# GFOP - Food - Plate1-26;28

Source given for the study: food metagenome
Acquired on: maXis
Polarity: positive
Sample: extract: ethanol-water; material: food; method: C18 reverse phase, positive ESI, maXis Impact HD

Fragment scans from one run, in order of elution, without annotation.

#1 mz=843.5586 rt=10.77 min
{"masses": [843.554, 591.375, 417.251, 475.283, 649.413, 707.461, 87.046, 820.554, 765.502, 533.329, 823.539, 157.123, 203.128, 821.551, 821.052, 200.124, 841.582, 650.418],
 "heights": [100, 3, 3, 3, 3, 2, 2, 2, 2, 2, 2, 2, 2, 2, 2, 2, 1, 1]}

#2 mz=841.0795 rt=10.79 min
{"masses": [417.250, 87.045, 707.460, 475.285, 533.333, 649.413, 708.470, 591.369, 841.077, 821.557, 765.505, 592.376, 820.557, 229.144, 534.333, 821.056, 359.207, 117.091],
 "heights": [100, 93, 93, 91, 89, 80, 76, 75, 69, 67, 61, 57, 56, 56, 54, 53, 45, 43]}

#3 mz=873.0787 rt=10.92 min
{"masses": [873.078, 475.289, 591.374, 649.419, 707.457, 765.504, 533.326, 417.242, 870.599, 200.118, 823.552, 87.045, 871.114, 341.193, 870.094, 418.257, 476.291, 534.333],
 "heights": [100, 4, 3, 3, 3, 2, 2, 2, 2, 2, 2, 2, 2, 1, 1, 1, 1, 1]}

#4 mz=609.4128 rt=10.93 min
{"masses": [609.412, 607.527, 447.290, 380.749, 389.252, 310.307, 438.796, 409.271],
 "heights": [100, 8, 6, 4, 4, 3, 3, 2]}

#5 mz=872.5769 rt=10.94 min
{"masses": [872.577, 475.282, 533.332, 765.494, 649.414, 417.245, 200.120, 591.369, 87.044, 870.091, 707.446, 870.598, 849.577, 534.330, 823.537, 850.587, 650.419, 157.123],
 "heights": [100, 4, 4, 3, 3, 3, 3, 3, 3, 2, 2, 2, 2, 2, 2, 2, 2, 2]}

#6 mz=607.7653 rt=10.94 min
{"masses": [605.426, 505.343, 563.378, 438.287, 447.291, 327.339, 175.134, 132.099],
 "heights": [100, 86, 71, 55, 54, 54, 53, 50]}

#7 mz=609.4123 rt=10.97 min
{"masses": [609.411, 389.244, 409.268, 505.330, 117.092, 447.279, 322.205, 445.271, 607.520],
 "heights": [100, 3, 3, 2, 2, 2, 2, 2, 2]}

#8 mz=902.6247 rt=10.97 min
{"masses": [902.623, 621.422, 186.123, 505.338, 737.502, 563.377, 447.288, 117.091, 900.148, 175.129, 389.264, 873.078, 900.633, 233.176, 206.137, 302.704, 795.545, 796.558],
 "heights": [100, 3, 3, 3, 2, 2, 2, 2, 2, 2, 2, 2, 2, 1, 1, 1, 1, 1]}

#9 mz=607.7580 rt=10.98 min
{"masses": [605.426, 409.266, 389.253, 467.311, 447.291, 496.836, 380.249, 563.382, 505.328, 506.338, 563.544, 467.812],
 "heights": [100, 95, 90, 84, 77, 69, 69, 66, 53, 53, 53, 52]}

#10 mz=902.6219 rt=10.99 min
{"masses": [902.624, 117.091, 679.464, 621.423, 447.297, 505.329, 563.377, 157.104, 737.502, 795.556, 389.249, 233.174, 244.168, 177.119, 175.134, 873.088, 215.145, 99.079],
 "heights": [100, 4, 4, 3, 3, 3, 3, 3, 2, 2, 2, 2, 2, 2, 1, 1, 1, 1]}

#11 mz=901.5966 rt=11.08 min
{"masses": [901.597, 899.621, 591.370, 533.327, 823.537, 157.121, 649.422, 899.123, 87.045, 417.246, 765.501, 341.193, 707.453, 200.123, 99.079, 475.284, 476.294, 766.504],
 "heights": [100, 5, 5, 4, 4, 3, 3, 3, 3, 3, 3, 3, 2, 2, 2, 2, 2, 2]}

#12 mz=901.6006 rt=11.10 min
{"masses": [901.597, 475.286, 591.375, 87.045, 533.333, 899.618, 765.499, 200.121, 417.250, 229.137, 823.542, 899.132, 157.121, 649.410, 99.083, 707.466, 157.104, 534.333],
 "heights": [100, 3, 3, 3, 3, 3, 2, 2, 2, 2, 2, 2, 2, 2, 2, 1, 1, 1]}

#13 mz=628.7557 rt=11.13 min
{"masses": [628.759, 447.296, 438.293, 186.127, 390.260, 408.772, 625.317, 513.257, 401.132, 621.428],
 "heights": [100, 4, 4, 4, 3, 3, 3, 3, 3, 3]}

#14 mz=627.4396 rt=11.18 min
{"masses": [624.037, 505.336, 624.379, 447.289, 389.250, 351.224, 563.377, 621.411, 625.336, 313.200, 438.281, 157.105, 467.312, 409.271, 387.238],
 "heights": [100, 72, 69, 48, 45, 41, 34, 34, 30, 28, 27, 24, 21, 20, 19]}

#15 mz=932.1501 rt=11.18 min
{"masses": [932.146, 930.626, 563.378, 795.550, 447.287, 737.510, 389.250, 929.671, 621.428, 505.333, 186.125, 506.348, 796.542, 795.493],
 "heights": [100, 9, 3, 3, 3, 3, 3, 3, 2, 2, 2, 1, 1, 1]}

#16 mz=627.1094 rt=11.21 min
{"masses": [624.034, 438.293, 313.201, 505.338, 624.385, 409.270, 621.413, 380.251, 525.350, 186.121, 447.296, 467.310, 409.767, 563.379, 389.251, 342.217, 351.229, 554.870],
 "heights": [100, 25, 25, 24, 24, 21, 19, 18, 18, 17, 17, 16, 16, 12, 12, 12, 12, 12]}

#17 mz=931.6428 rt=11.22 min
{"masses": [931.643, 563.378, 505.332, 679.463, 737.504, 447.292, 621.417, 186.124, 117.089, 929.166, 175.133, 215.141, 795.536, 87.045, 738.510, 302.213, 680.476, 157.122],
 "heights": [100, 4, 3, 3, 3, 3, 3, 2, 2, 2, 2, 2, 2, 1, 1, 1, 1, 1]}

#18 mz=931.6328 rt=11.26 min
{"masses": [931.636, 929.148, 533.328, 505.337, 475.290, 737.496, 591.370, 200.121, 679.465, 823.535, 157.122, 707.456, 928.135, 621.418, 928.639, 175.132, 99.082, 649.418],
 "heights": [100, 4, 3, 3, 3, 3, 3, 3, 2, 2, 2, 2, 2, 2, 2, 2, 2, 2]}

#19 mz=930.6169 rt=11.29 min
{"masses": [930.619, 707.456, 928.146, 765.497, 533.323, 823.536, 650.419, 591.375, 117.090, 649.417, 881.575, 157.122, 475.293, 87.043, 928.633, 708.464, 99.080, 766.502],
 "heights": [100, 5, 5, 3, 3, 2, 2, 2, 2, 2, 2, 2, 2, 2, 2, 2, 2, 2]}

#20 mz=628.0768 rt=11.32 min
{"masses": [628.079, 625.402, 447.293, 625.300, 612.746, 625.038, 475.286, 591.367, 613.065, 625.481, 510.328, 626.425, 452.285],
 "heights": [100, 10, 7, 7, 7, 7, 6, 5, 5, 5, 5, 5, 5]}

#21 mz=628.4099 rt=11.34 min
{"masses": [628.410, 612.737, 613.079, 625.291, 475.289, 625.391, 533.335],
 "heights": [100, 12, 12, 11, 11, 10, 9]}

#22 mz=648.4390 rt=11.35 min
{"masses": [648.443, 467.310, 447.298, 621.414, 496.839],
 "heights": [100, 5, 4, 4, 3]}

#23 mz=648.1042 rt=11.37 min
{"masses": [648.106, 438.287, 389.249, 496.317, 582.889, 467.306],
 "heights": [100, 2, 2, 2, 2, 2]}

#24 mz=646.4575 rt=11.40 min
{"masses": [409.265, 621.415, 447.293, 438.789, 409.766, 467.813, 438.286, 380.252, 389.246, 505.331, 351.230, 162.050],
 "heights": [100, 63, 60, 50, 49, 47, 47, 41, 36, 36, 30, 28]}

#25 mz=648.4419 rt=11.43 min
{"masses": [648.440, 380.249, 447.297, 563.377, 467.306, 409.266, 389.243, 186.124, 438.295, 505.337, 117.090, 157.107, 496.833, 331.219, 371.243, 632.090, 554.372, 233.177],
 "heights": [100, 2, 2, 2, 2, 1, 1, 1, 1, 1, 1, 1, 1, 1, 1, 1, 1, 1]}

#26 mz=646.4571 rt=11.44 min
{"masses": [505.331, 438.289, 447.299, 380.245, 389.251, 563.375, 409.271, 467.305, 621.425, 533.333, 371.246, 496.332, 506.345, 632.093, 439.299, 351.214, 157.124, 438.781],
 "heights": [100, 93, 75, 75, 74, 74, 68, 62, 57, 49, 47, 45, 45, 43, 38, 38, 36, 36]}

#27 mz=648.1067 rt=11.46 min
{"masses": [648.106, 447.294, 496.330, 409.267, 438.288, 389.253, 563.378, 632.095, 505.335, 621.426, 632.417, 506.339, 481.304, 313.191, 467.308, 175.137, 525.349, 554.372],
 "heights": [100, 3, 2, 2, 2, 2, 2, 1, 1, 1, 1, 1, 1, 1, 1, 1, 1, 1]}

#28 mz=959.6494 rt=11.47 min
{"masses": [959.640, 707.454, 533.330, 957.162, 475.283, 417.243, 649.416, 765.503, 957.659, 447.292, 621.416, 766.504, 937.636, 117.093, 203.127, 737.486, 175.132, 505.319],
 "heights": [100, 4, 4, 3, 3, 3, 3, 3, 3, 3, 2, 2, 2, 2, 2, 2, 2, 2]}

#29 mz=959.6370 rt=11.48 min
{"masses": [959.640, 591.376, 707.464, 649.406, 957.657, 957.153, 765.495, 823.545, 157.121, 175.132, 233.178, 99.085, 475.287, 533.324, 417.241, 87.043, 229.144, 679.455],
 "heights": [100, 4, 4, 4, 4, 3, 3, 3, 2, 2, 2, 2, 2, 2, 2, 2, 2, 2]}

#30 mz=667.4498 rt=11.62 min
{"masses": [667.451, 651.437, 651.777, 647.424, 313.207, 135.004, 652.115, 648.446, 505.335],
 "heights": [100, 4, 3, 3, 3, 3, 3, 3, 3]}

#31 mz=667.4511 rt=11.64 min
{"masses": [667.452, 651.770, 533.327, 467.306, 510.328, 651.430, 591.362, 162.049, 563.384, 447.299, 646.432, 417.241, 438.291, 621.412, 636.440, 481.307, 496.339, 438.793],
 "heights": [100, 3, 2, 2, 2, 2, 2, 2, 2, 2, 2, 2, 2, 1, 1, 1, 1, 1]}

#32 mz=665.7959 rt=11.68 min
{"masses": [651.766, 467.307, 417.245, 447.288, 525.349, 505.328, 651.435, 475.293, 438.285, 496.330, 621.416, 394.251, 467.808, 649.414, 423.263, 481.304, 365.213, 291.218],
 "heights": [100, 68, 66, 65, 57, 50, 48, 47, 40, 40, 40, 39, 38, 36, 34, 33, 32, 32]}

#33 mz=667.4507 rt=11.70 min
{"masses": [667.452, 651.433, 651.771, 447.295, 563.383, 389.253, 496.341, 475.288, 467.313, 505.339, 652.103, 417.246, 591.370, 380.243, 176.068, 135.002, 117.091, 200.120],
 "heights": [100, 4, 3, 2, 2, 1, 1, 1, 1, 1, 1, 1, 1, 1, 1, 1, 1, 1]}

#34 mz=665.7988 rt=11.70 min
{"masses": [651.436, 621.417, 651.762, 409.265, 447.294, 438.792, 438.288, 481.311, 475.286, 652.107, 649.415, 505.334, 417.247, 380.243, 313.202, 389.249, 423.265, 341.196],
 "heights": [100, 66, 60, 59, 47, 47, 45, 42, 41, 39, 36, 35, 35, 34, 33, 31, 31, 27]}

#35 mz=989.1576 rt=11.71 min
{"masses": [989.161, 986.682, 707.460, 417.246, 175.133, 823.541, 157.120, 765.497, 987.181, 649.417, 186.123, 115.072, 940.611, 986.624, 621.416, 986.154],
 "heights": [100, 6, 4, 3, 3, 3, 3, 3, 3, 3, 3, 3, 2, 2, 2, 2]}

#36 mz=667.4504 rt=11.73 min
{"masses": [667.450, 651.438, 651.770, 438.289, 409.265, 563.375, 380.250, 621.423, 467.308, 389.250, 652.108, 423.264, 475.291, 409.770, 447.286, 351.226, 371.240, 117.089],
 "heights": [100, 2, 2, 2, 2, 2, 2, 1, 1, 1, 1, 1, 1, 1, 1, 1, 1, 1]}

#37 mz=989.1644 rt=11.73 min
{"masses": [989.163, 707.460, 882.590, 986.695, 475.286, 447.289, 765.506, 881.584, 117.091],
 "heights": [100, 5, 4, 4, 4, 4, 3, 3, 3]}

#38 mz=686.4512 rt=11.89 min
{"masses": [686.451, 671.112, 670.776, 671.456, 452.785, 621.410, 475.287, 481.304, 671.790, 683.441, 135.003, 203.129, 87.044, 533.342, 649.414, 667.444],
 "heights": [100, 5, 4, 3, 2, 2, 2, 2, 2, 2, 2, 2, 2, 2, 1, 1]}

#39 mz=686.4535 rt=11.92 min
{"masses": [686.454, 417.247, 423.265, 671.121, 481.314, 683.446, 670.784, 671.454, 359.204, 452.790, 351.228, 475.287, 510.335, 671.796, 452.285, 533.331, 539.861, 649.412],
 "heights": [100, 4, 4, 3, 3, 3, 3, 3, 2, 2, 2, 2, 2, 2, 2, 2, 2, 2]}

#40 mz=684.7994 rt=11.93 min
{"masses": [671.121, 670.792, 475.285, 671.448, 380.242, 533.335, 135.001, 394.244, 452.295, 417.241, 649.414, 681.421, 591.357, 162.050, 559.527, 132.989, 343.227, 525.357],
 "heights": [100, 96, 50, 50, 50, 49, 48, 47, 47, 41, 39, 34, 33, 31, 31, 29, 28, 27]}

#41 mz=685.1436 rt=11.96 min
{"masses": [671.118, 559.517, 671.462, 560.525, 417.247, 683.464, 452.285, 496.331, 670.790, 186.125, 539.850, 683.426, 671.787, 475.285, 510.327, 563.387, 534.333, 672.129],
 "heights": [100, 99, 99, 63, 62, 62, 54, 54, 52, 50, 48, 44, 38, 36, 35, 33, 31, 29]}

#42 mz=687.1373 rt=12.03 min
{"masses": [687.136, 685.438, 670.782, 496.332, 380.248, 409.264, 389.253, 525.363, 447.294, 409.769, 438.286, 679.469, 467.313, 621.421, 525.847, 671.110, 505.341, 313.204],
 "heights": [100, 6, 3, 2, 2, 2, 2, 2, 2, 1, 1, 1, 1, 1, 1, 1, 1, 1]}

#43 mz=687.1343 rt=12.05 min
{"masses": [687.135, 685.434, 438.288, 467.306, 135.002, 679.464, 496.328, 467.815, 389.252, 371.239, 622.414, 447.294, 563.375, 621.415, 380.241, 409.263, 505.328, 176.069],
 "heights": [100, 7, 2, 2, 2, 2, 2, 2, 2, 1, 1, 1, 1, 1, 1, 1, 1, 1]}

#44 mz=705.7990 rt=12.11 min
{"masses": [705.802, 687.478, 686.799, 687.136, 176.066, 687.800, 510.326, 690.138, 481.306, 690.813, 423.266, 568.368],
 "heights": [100, 13, 12, 11, 10, 7, 5, 5, 5, 5, 5, 4]}

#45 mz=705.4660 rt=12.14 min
{"masses": [705.466, 690.470, 687.136, 649.409, 690.135, 686.805, 417.250, 690.803, 481.310, 452.786, 475.290, 687.470],
 "heights": [100, 11, 9, 6, 6, 5, 4, 4, 4, 4, 4, 3]}

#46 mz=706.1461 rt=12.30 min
{"masses": [706.146, 525.354, 690.794, 186.123, 291.238, 313.198, 496.333, 690.475, 496.821, 447.291, 690.130, 176.069, 409.768],
 "heights": [100, 4, 3, 2, 2, 2, 2, 2, 2, 2, 2, 2, 2]}

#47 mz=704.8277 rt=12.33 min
{"masses": [621.421, 447.297, 690.813, 467.311, 409.767, 135.005, 563.383, 438.293, 87.042, 525.853, 351.222, 690.462, 506.343],
 "heights": [100, 99, 98, 92, 85, 79, 75, 69, 64, 63, 60, 59, 53]}

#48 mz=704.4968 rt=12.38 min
{"masses": [525.856, 563.376, 135.003, 409.271, 438.283, 176.065, 438.785, 496.328, 226.948, 467.305, 554.357, 679.487, 467.810, 321.205, 447.293],
 "heights": [100, 100, 95, 91, 89, 88, 88, 87, 73, 71, 70, 70, 62, 62, 60]}

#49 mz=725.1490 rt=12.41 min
{"masses": [725.145, 706.153, 709.477, 706.816, 685.444, 706.485, 423.266, 686.431, 707.464, 710.151, 705.485],
 "heights": [100, 15, 12, 10, 10, 8, 7, 6, 4, 4, 4]}

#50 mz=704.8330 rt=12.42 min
{"masses": [679.464, 135.003, 380.249, 496.325, 505.333, 176.067, 525.351, 448.298, 525.860, 438.309],
 "heights": [100, 86, 83, 78, 72, 63, 63, 61, 61, 59]}

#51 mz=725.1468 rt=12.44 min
{"masses": [725.146, 709.813, 706.824, 706.478, 685.430, 706.149, 533.331, 707.160, 710.149, 686.437, 394.244, 452.283, 510.326, 722.481, 568.379],
 "heights": [100, 13, 9, 9, 8, 7, 5, 4, 4, 4, 3, 3, 3, 3, 3]}

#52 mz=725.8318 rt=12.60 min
{"masses": [725.830, 685.443, 705.472, 706.153, 176.068, 525.345, 706.481, 709.821],
 "heights": [100, 10, 8, 7, 7, 5, 5, 5]}

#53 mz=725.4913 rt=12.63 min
{"masses": [725.494, 685.436, 176.067, 438.288, 686.435],
 "heights": [100, 11, 6, 6, 5]}

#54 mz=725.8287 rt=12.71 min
{"masses": [725.830, 685.432, 496.336, 409.268, 438.284, 371.237, 554.368, 409.766, 686.438, 706.136],
 "heights": [100, 5, 3, 3, 3, 2, 2, 2, 2, 2]}

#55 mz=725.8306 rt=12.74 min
{"masses": [725.830, 685.431, 135.001, 467.305, 409.260, 438.292, 409.765, 270.975, 162.049, 438.785, 186.114, 160.036],
 "heights": [100, 7, 4, 4, 3, 2, 2, 2, 2, 2, 2, 2]}

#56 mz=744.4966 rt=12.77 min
{"masses": [744.495, 725.829, 725.498, 726.164, 728.825, 481.309, 741.600, 729.154],
 "heights": [100, 12, 9, 8, 5, 5, 4, 4]}
